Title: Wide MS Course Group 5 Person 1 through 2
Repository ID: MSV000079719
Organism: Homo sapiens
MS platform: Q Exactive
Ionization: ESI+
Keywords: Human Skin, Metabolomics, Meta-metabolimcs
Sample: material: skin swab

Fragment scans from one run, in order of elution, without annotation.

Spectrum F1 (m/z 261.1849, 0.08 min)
above 40% of base peak | 149.023 261.185
10-40% | 205.123
below 10% | 81.071 95.087

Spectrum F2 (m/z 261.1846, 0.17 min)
above 40% of base peak | 149.023 261.184
10-40% | 81.071
below 10% | 93.071 95.087 116.054 133.102 135.082 186.831 190.952 205.124 245.230

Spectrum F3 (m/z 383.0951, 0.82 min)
above 40% of base peak | 383.094
10-40% | 140.068 185.042 221.042 252.073
below 10% | 86.098 97.030 103.040 110.073 120.082 127.041 136.077 156.078 166.088 184.075 234.063 251.104 253.076

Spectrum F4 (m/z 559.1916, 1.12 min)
above 40% of base peak | 188.071
10-40% | 146.060 189.074 205.097
below 10% | 118.067 140.070 144.083 159.091 188.047 206.101

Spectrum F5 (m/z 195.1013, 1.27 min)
above 40% of base peak | 107.086 195.104
10-40% | 89.060 93.070 95.050 99.045 109.065 121.101 131.086 133.101 135.081 137.060 149.096 151.039 151.075 153.091 177.091 179.069

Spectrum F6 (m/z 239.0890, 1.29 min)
above 40% of base peak | 89.060 95.050 95.086 99.045 105.034 109.065 123.081 135.081 137.025 163.075 165.091 175.076 179.072 181.088 193.086 194.943 221.084 223.095

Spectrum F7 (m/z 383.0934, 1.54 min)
above 40% of base peak | 140.068 252.134
10-40% | 110.073 156.079 166.089 215.035 220.074 221.078 234.124
below 10% | 120.082 123.045 171.103 184.075 185.043 217.084 233.045 252.110 338.209

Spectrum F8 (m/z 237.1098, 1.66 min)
above 40% of base peak | 237.113
10-40% | 221.116
below 10% | 81.071 95.050 99.046 109.065 120.081 125.060 135.082 161.098 163.039 163.075 177.090 179.070 193.050 193.086 219.105 220.099

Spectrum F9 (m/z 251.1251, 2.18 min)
above 40% of base peak | 85.065 93.071 95.051 95.086 99.045 105.070 107.051 107.086 109.065 121.066 123.081 135.081 145.101 175.112 192.105 193.085 233.121 235.137

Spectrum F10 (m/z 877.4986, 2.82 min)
above 40% of base peak | 877.497
below 10% | 81.035 163.041 181.052

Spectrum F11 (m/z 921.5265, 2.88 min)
above 40% of base peak | 921.523
below 10% | 79.055 81.035 105.071 131.087 163.040 181.052

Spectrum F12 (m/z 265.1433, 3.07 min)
above 40% of base peak | 99.044 265.146
10-40% | 93.070 95.050 107.086 109.065 119.086 121.065 123.081 145.101 149.096 191.106 205.122 209.117 231.138 247.138 249.116 249.152

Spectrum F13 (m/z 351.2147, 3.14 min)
above 40% of base peak | 93.070 95.050 95.086 99.044 107.086 109.065 119.086 123.081 125.096 135.080 149.096 153.091 165.091 235.094 251.125 293.178 333.210 335.190

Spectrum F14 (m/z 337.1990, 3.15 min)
above 40% of base peak | 337.198
below 10% | 81.071 93.070 95.050 95.086 99.044 107.086 109.065 111.081 123.081 125.096 133.101 135.080 139.052 149.096 153.091 165.091 319.194

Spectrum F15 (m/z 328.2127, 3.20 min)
above 40% of base peak | 81.070 83.050 93.070 95.051 95.086 97.065 99.044 99.081 107.086 109.065 109.101 121.101 123.081 125.096 127.075 133.101 137.060 315.087

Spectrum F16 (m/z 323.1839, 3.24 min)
above 40% of base peak | 323.182
10-40% | 85.065 93.070 95.050 95.086 99.044 107.050 107.086 109.065 121.101 123.081 125.096 135.080 153.091 163.112 181.049 249.146 305.179

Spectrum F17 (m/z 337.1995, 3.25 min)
above 40% of base peak | 337.198
below 10% | 93.070 95.050 95.086 99.045 107.049 107.086 109.065 123.081 125.096 135.080 149.096 153.091 163.075 185.039 279.162 297.042 319.194

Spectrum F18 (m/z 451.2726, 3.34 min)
above 40% of base peak | 451.271
below 10% | 93.070 95.050 95.086 99.045 107.086 109.065 123.080 125.096 135.080 137.060 153.091 183.103 251.128 335.186 393.227 417.217 433.262

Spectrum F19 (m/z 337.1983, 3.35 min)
above 40% of base peak | 337.198
10-40% | 81.070 93.071 95.050 95.086 99.044 107.086 109.065 111.081 123.081 125.096 135.080 149.098 153.093
below 10% | 119.086 133.101 137.096 163.112

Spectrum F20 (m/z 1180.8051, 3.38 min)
above 40% of base peak | 449.255 756.451
10-40% | 79.055 81.035 83.050 95.050 137.061 158.118 447.244
below 10% | 107.050 116.108 133.102 167.072 181.051 271.098 445.223 598.366 757.462

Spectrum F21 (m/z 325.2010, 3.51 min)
above 40% of base peak | 81.070 83.050 93.070 95.086 99.044 107.086 123.081 137.060 163.112 249.185 325.204
10-40% | 97.065 99.081 121.101 125.096 127.112 155.107 183.101

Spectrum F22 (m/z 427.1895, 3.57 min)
above 40% of base peak | 81.070 83.050 93.070 95.050 95.086 99.044 99.082 107.086 109.065 111.081 123.044 125.096 127.075 149.096 151.039 177.055 247.132 275.127

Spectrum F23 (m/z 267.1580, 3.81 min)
above 40% of base peak | 267.156
10-40% | 81.070 85.065 93.070 95.086 97.065 99.044 107.086 109.065 109.101 111.082 121.101 123.081 185.065 191.107 209.117 231.138 249.148

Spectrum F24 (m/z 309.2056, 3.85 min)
above 40% of base peak | 93.070 95.086 99.044 99.081 107.086 109.101 123.081 125.096 127.112 149.096 151.112 291.200 309.209
10-40% | 81.070 121.101 163.112 273.189 293.216

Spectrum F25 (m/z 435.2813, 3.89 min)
above 40% of base peak | 435.279
below 10% | 81.070 93.070 95.086 99.045 107.086 109.066 121.065 125.096 149.060 167.070 177.055 181.049 181.086 209.080 227.127 377.230 401.217

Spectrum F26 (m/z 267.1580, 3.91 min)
above 40% of base peak | 267.156
10-40% | 81.070 85.066 93.070 95.086 99.044 107.086 109.066 109.101 121.101 123.081 125.096 133.101 135.117 191.106 209.120 231.138 249.148

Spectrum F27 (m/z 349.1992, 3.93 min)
above 40% of base peak | 349.204
10-40% | 81.070 83.050 85.065 93.071 95.086 99.044 107.086 109.065 109.102 121.101 123.081 125.096 133.101 135.081 149.096
below 10% | 95.050 119.086

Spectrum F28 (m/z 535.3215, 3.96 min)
above 40% of base peak | 535.329
below 10% | 93.070 95.050 95.086 107.086 109.065 109.102 123.080 125.096 137.060 149.096 251.126 309.167 335.181 379.208 419.244 477.284 517.321

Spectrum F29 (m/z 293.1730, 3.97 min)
above 40% of base peak | 99.044 99.081 293.177
10-40% | 81.070 93.070 95.086 105.070 107.086 109.065 123.080 125.060 127.112 133.101 135.080 147.117 149.096 151.112 275.205

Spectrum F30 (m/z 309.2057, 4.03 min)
above 40% of base peak | 81.070 93.070 95.086 99.044 99.081 107.086 109.065 109.101 119.086 121.101 123.081 125.096 127.112 133.101 149.096 275.205 291.200 309.209

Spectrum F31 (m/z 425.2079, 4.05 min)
above 40% of base peak | 81.070 83.050 93.070 95.050 95.086 99.044 101.060 107.086 109.065 109.101 111.081 119.087 123.081 125.096 133.101 137.096 211.094 267.124

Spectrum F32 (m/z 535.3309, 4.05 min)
above 40% of base peak | 535.328
below 10% | 93.070 95.050 95.086 97.065 107.086 109.065 109.102 111.081 123.081 125.096 137.060 309.168 335.182 393.228 419.246 477.286 517.320

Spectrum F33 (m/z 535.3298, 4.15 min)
above 40% of base peak | 535.328
below 10% | 93.070 95.086 99.044 107.086 109.065 121.101 123.081 125.096 137.060 149.096 184.073 227.126 335.183 379.210 393.226 419.241 477.283

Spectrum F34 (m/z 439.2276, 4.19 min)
above 40% of base peak | 81.070 83.086 93.070 95.049 95.086 99.044 107.087 109.065 109.101 111.081 123.080 125.096 127.112 149.096 163.112 201.151 213.115 227.127

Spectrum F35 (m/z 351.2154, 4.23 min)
above 40% of base peak | 351.214
10-40% | 81.070 93.070 95.086 99.046 107.086
below 10% | 109.065 109.102 111.082 119.086 121.101 123.080 125.096 147.119 149.098 151.112 209.117 333.211

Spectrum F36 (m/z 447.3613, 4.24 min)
above 40% of base peak | 212.201
10-40% | 133.065 213.204 236.167 447.361
below 10% | 81.070 95.086 97.101 125.096 134.068 139.112 155.143 189.112 203.127 227.127 237.169 241.143 245.137

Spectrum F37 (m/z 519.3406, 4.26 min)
above 40% of base peak | 519.337
below 10% | 81.070 93.070 95.086 97.065 99.044 107.086 109.065 109.102 111.081 119.086 123.081 125.096 135.081 143.107 149.096 184.073 363.214

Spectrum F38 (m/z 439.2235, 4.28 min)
above 40% of base peak | 439.228
10-40% | 95.086 109.101 127.112 275.185 318.279
below 10% | 81.070 83.050 93.070 95.050 99.044 107.086 111.044 125.096 201.151 211.094 251.125 267.125

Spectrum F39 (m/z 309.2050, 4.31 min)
above 40% of base peak | 81.070 93.070 95.086 99.044 105.070 107.086 109.101 121.101 123.081 125.096 133.065 162.067 193.122 275.205 291.200 293.216 309.209
10-40% | 99.081

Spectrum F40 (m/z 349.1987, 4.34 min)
above 40% of base peak | 349.199
10-40% | 81.070 93.070 95.050 95.086 99.044 99.081 107.086 109.065 111.082 121.101 123.081 125.096 133.101 135.080 149.096 205.123 333.211

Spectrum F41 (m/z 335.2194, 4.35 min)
above 40% of base peak | 81.070 93.070 95.050 95.087 99.044 105.070 107.086 109.065 109.101 111.081 119.086 121.101 123.081 125.096 133.103 149.096 151.112 317.215

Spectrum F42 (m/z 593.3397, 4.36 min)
above 40% of base peak | 593.342
10-40% | 81.071 89.060 93.070 95.050 95.086 99.045 107.086 109.102 121.101 123.080 125.096 133.086 184.073 189.115 227.131 377.192 379.209

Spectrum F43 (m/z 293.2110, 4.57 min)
above 40% of base peak | 81.070 93.070 95.050 95.086 105.070 107.086 109.102 119.086 121.101 123.081 125.096 133.101 137.096 147.117 149.096 151.112 177.164 275.200

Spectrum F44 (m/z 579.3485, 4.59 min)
above 40% of base peak | 579.354
10-40% | 81.071 83.050 89.060 93.070 95.086 101.060 107.086 111.044 123.042 123.081 125.096 129.055 203.091 259.117 363.215 437.250 463.267

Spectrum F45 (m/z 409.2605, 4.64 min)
above 40% of base peak | 409.258
10-40% | 81.071 93.070 95.086 99.044 107.086 109.065 109.101 123.081 125.096
below 10% | 83.050 97.065 119.087 121.101 123.044 133.101 149.096 163.112

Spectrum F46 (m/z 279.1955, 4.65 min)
above 40% of base peak | 81.070 93.070 95.086 107.086 109.065 109.101 111.117 121.101 125.060 135.117 149.023 279.199
10-40% | 99.081 105.070 119.086 127.112 133.101 149.132

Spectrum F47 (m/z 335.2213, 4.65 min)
above 40% of base peak | 335.225
10-40% | 81.071 85.065 93.071 95.086 99.045 99.082 107.086 109.066 109.101 119.086 121.101 123.081 125.098 133.102 145.103 151.112 317.210

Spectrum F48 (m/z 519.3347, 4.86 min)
above 40% of base peak | 519.333
10-40% | 107.086 125.096 184.073
below 10% | 81.070 83.086 93.070 95.050 95.086 97.065 97.102 109.102 111.081 121.102 123.081 137.060 149.096 227.127

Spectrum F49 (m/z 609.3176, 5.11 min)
above 40% of base peak | 81.070 89.060 93.070 95.086 97.103 107.086 109.102 119.086 121.103 123.081 125.096 133.086 133.101 149.096 195.100 211.094 227.131 421.219

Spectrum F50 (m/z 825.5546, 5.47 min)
above 40% of base peak | 825.554
below 10% | 81.071 89.060 93.070 95.086 107.086 109.101 125.096 133.086 184.073 227.131

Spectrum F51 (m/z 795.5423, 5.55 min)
above 40% of base peak | 795.543
below 10% | 81.070 89.060 95.086 107.086 184.076

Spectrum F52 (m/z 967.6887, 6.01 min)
above 40% of base peak | 967.689
below 10% | 81.071 87.045 89.060 107.087 117.093 133.088 177.114 435.373 445.262 501.386 525.225

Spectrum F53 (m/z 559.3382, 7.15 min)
above 40% of base peak | 222.965 279.027
10-40% | 280.030 335.089
below 10% | 85.077 87.045 95.050 112.088 117.092 127.023 128.924 149.097 158.119 204.956 223.970 254.287 261.020 281.027

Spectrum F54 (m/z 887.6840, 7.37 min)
above 40% of base peak | 887.684
below 10% | 87.045 117.092 148.909 160.853 175.135 307.074 504.409

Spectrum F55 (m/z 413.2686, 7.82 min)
above 40% of base peak | 317.057 374.115 413.268
10-40% | 124.089 149.061 166.100 292.065 301.147 310.851 333.093 344.803 362.814
below 10% | 90.978 116.973 125.072 167.083 231.127 366.840

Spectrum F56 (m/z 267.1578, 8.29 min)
above 40% of base peak | 216.891 244.885 267.156
10-40% | 209.120 234.905 245.889 249.152
below 10% | 97.066 99.045 109.066 109.103 111.082 123.081 171.118 188.897 217.894 226.879 243.892

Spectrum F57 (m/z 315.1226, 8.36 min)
above 40% of base peak | 149.060
10-40% | 105.035 150.065

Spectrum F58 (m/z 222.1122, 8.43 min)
above 40% of base peak | 155.975 177.956 200.975 222.116
10-40% | 113.965 119.049 131.976 132.960 137.965 141.959 153.961 156.982 159.948 159.969 165.057 174.993 178.122 200.020

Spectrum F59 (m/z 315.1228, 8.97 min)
above 40% of base peak | 149.060
10-40% | 105.035 150.065
